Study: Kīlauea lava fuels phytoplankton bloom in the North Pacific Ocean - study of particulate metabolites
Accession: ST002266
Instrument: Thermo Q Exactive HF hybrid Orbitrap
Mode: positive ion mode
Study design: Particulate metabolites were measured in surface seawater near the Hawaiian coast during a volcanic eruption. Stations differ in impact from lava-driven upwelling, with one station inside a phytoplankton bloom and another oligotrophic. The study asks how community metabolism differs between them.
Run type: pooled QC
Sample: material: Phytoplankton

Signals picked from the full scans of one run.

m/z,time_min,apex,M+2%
176.9719,1.73,6.1e5,-
146.9613,1.73,1.5e5,-
171.9594,1.74,3.3e4,-
230.0845,1.74,3.2e4,-
171.1009,1.75,4.8e4,-
163.0115,1.75,3.4e4,-
170.9937,1.75,3.4e4,-
114.0736,1.76,5.4e5,-
134.0635,1.76,1.3e5,-
281.1495,1.76,8.4e4,-
263.0513,1.76,3.3e4,-
278.9101,1.76,3.2e4,-
227.2008,1.76,3.1e4,-
215.1253,1.77,5.7e5,-
193.1436,1.77,1.0e5,-
238.2013,1.77,5.0e4,-
278.8908,1.77,4.5e4,-
293.8548,1.77,3.8e4,-
200.9723,1.78,1.9e5,-
270.1337,1.78,1.5e5,-
97.5148,1.78,9.4e4,-
158.1540,1.78,4.2e4,-
97.9692,1.78,3.6e4,-
295.1288,1.79,1.6e5,-
99.0140,1.79,8.8e4,-
211.0617,1.79,6.5e4,-
186.0273,1.79,3.4e4,-
296.9708,1.79,3.1e4,-
94.5460,1.80,1.9e5,-
111.5219,1.80,6.3e4,-
128.9509,1.81,6.3e5,-
126.9721,1.81,1.5e5,-
152.0417,1.81,4.6e4,-
244.9467,1.81,4.0e4,-
104.1074,1.81,3.8e4,-
186.9563,1.82,5.2e5,-
228.1232,1.82,5.4e4,-
184.9855,1.83,2.0e5,-
275.8889,1.83,1.2e5,-
284.1493,1.83,6.9e4,-
172.9773,1.84,1.0e5,-
99.0141,1.84,9.2e4,-
263.9259,1.84,4.1e4,-
169.0661,1.84,3.2e4,-
111.1172,1.85,4.4e4,-
166.9907,1.85,4.1e4,-
148.0274,1.85,3.9e4,-
95.5460,1.87,3.3e4,-
385.1104,1.88,5.6e5,-
407.0923,1.88,1.7e5,-
197.0809,1.88,6.1e4,-
99.5127,1.90,2.8e5,-
259.1001,1.90,1.4e5,-
123.0488,1.90,6.5e4,-
154.9669,1.90,4.3e4,-
139.9633,1.90,3.9e4,-
191.9266,1.90,3.4e4,-
214.2531,1.91,1.6e5,-
230.0847,1.91,3.3e4,-
222.9196,1.92,3.5e4,-
137.1325,1.92,3.1e4,-
94.5460,1.93,1.6e5,-
149.9561,1.93,4.1e4,-
227.0792,1.94,1.2e5,-
144.0807,1.94,8.5e4,-
133.9747,1.94,7.7e4,-
230.0977,1.94,6.3e4,-
152.0417,1.94,4.0e4,-
146.0600,1.95,1.1e5,-
159.0917,1.95,7.1e4,-
130.0653,1.95,6.5e4,-
132.0809,1.95,4.7e4,-
288.9195,1.95,3.5e4,-
140.9513,1.95,3.1e4,-
227.1755,1.96,5.2e4,-
94.5461,1.97,1.6e5,-
115.0756,1.97,8.3e4,-
99.0140,1.98,9.2e4,-
110.5222,1.99,1.8e5,-
101.0534,2.00,3.3e4,-
192.8453,2.00,3.2e4,-
99.0141,2.01,8.2e4,-
246.1699,2.01,5.8e4,-
194.0096,2.01,3.4e4,-
239.9667,2.02,3.4e4,-
319.0538,2.02,3.3e4,-
214.2567,2.03,9.4e4,-
213.2822,2.03,3.6e4,-
109.0420,2.03,3.5e4,-
168.0957,2.05,4.1e4,-
189.0159,2.05,4.0e4,-
114.4976,2.05,3.8e4,-
167.0337,2.06,5.9e4,-
150.0852,2.06,4.9e4,-
148.0185,2.07,4.3e5,-
213.9248,2.07,1.4e5,-
246.0072,2.07,5.0e4,-
110.5221,2.08,1.9e5,-
167.0702,2.08,4.5e4,-
199.9965,2.08,3.6e4,-
128.0707,2.08,3.4e4,-
124.0373,2.08,3.2e4,-
138.4800,2.08,3.2e4,-
111.9687,2.09,1.8e5,-
327.2013,2.10,6.5e5,-
349.1833,2.10,5.1e5,-
372.2593,2.10,2.7e5,-
111.5221,2.10,6.2e4,-
195.1379,2.10,3.7e4,-
276.9133,2.10,3.3e4,-
382.8370,2.11,3.3e4,-
298.0968,2.12,2.8e5,-
253.1909,2.12,1.7e5,-
213.1848,2.12,4.2e4,-
314.0916,2.13,1.8e5,-
136.0758,2.13,7.9e4,-
404.2492,2.13,5.3e4,-
152.0417,2.13,4.0e4,-
186.1124,2.13,3.2e4,-
293.8548,2.13,3.1e4,-
176.9274,2.14,3.5e4,-
105.0339,2.14,3.3e4,-
340.0719,2.14,3.3e4,-
99.5316,2.15,4.0e5,-
245.1858,2.16,4.6e4,-
90.5075,2.16,4.4e4,-
119.0359,2.16,3.3e4,-
363.1625,2.17,4.4e4,-
358.2072,2.18,2.0e5,-
141.0541,2.18,3.5e4,-
199.9965,2.18,3.3e4,-
161.9697,2.19,4.2e4,-
227.1753,2.20,3.4e5,-
149.9560,2.20,3.6e4,-
94.5461,2.21,1.5e5,-
213.2824,2.21,6.3e4,-
214.9011,2.21,5.8e4,-
249.1849,2.21,3.6e4,-
185.1174,2.21,3.3e4,-
213.9250,2.22,1.4e5,-
298.0419,2.22,3.2e4,-
167.1430,2.22,3.1e4,-
284.1492,2.23,2.4e5,-
158.1175,2.24,1.0e5,-
165.0457,2.24,3.7e4,-
214.2554,2.25,1.2e5,-
99.0141,2.25,8.6e4,-
265.1546,2.25,3.9e4,-
372.1866,2.27,6.5e4,-
123.0554,2.27,3.6e4,-
94.5460,2.28,1.5e5,-
157.9739,2.28,3.4e4,-
99.0141,2.29,8.0e4,-
183.0338,2.29,3.3e4,-
189.0597,2.30,3.8e4,-
171.9594,2.30,3.2e4,-
128.1071,2.30,9.3e4,-
156.1020,2.30,9.0e4,-
219.1698,2.30,4.2e4,-
97.0401,2.30,3.5e4,-
111.0556,2.30,3.3e4,-
174.1125,2.31,1.2e5,-
226.8908,2.33,3.4e4,-
102.0134,2.34,1.9e5,-
245.1859,2.34,1.7e5,-
125.0711,2.34,3.1e4,-
166.1388,2.35,3.3e5,-
166.1298,2.35,1.0e5,-
174.0695,2.35,6.1e4,-
185.1169,2.35,3.7e4,-
134.0934,2.36,2.6e5,-
214.2527,2.36,1.4e5,-
121.0952,2.36,1.3e5,-
99.0141,2.36,1.1e5,-
118.0731,2.36,1.0e5,-
114.9672,2.36,6.9e4,-
133.0856,2.36,6.5e4,-
378.2144,2.36,6.4e4,-
181.1272,2.36,5.9e4,-
141.0541,2.36,3.7e4,-
101.0714,2.36,3.4e4,-
146.0935,2.37,2.0e5,-
147.6414,2.37,6.7e4,-
148.5721,2.37,6.7e4,-
117.0670,2.37,5.4e4,-
110.0548,2.37,3.5e4,-
132.9754,2.37,3.4e4,-
245.1587,2.38,6.0e4,-
245.0954,2.38,5.1e4,-
167.0704,2.38,3.7e4,-
110.5221,2.39,1.8e5,-
160.1331,2.39,1.4e5,-
151.0914,2.39,1.1e5,-
197.0971,2.39,1.0e5,-
142.1227,2.39,8.7e4,-
163.1199,2.39,3.2e4,-
101.5280,2.40,3.9e4,-
97.9692,2.40,3.5e4,-
114.0916,2.42,4.8e5,-
354.0330,2.42,9.6e4,-
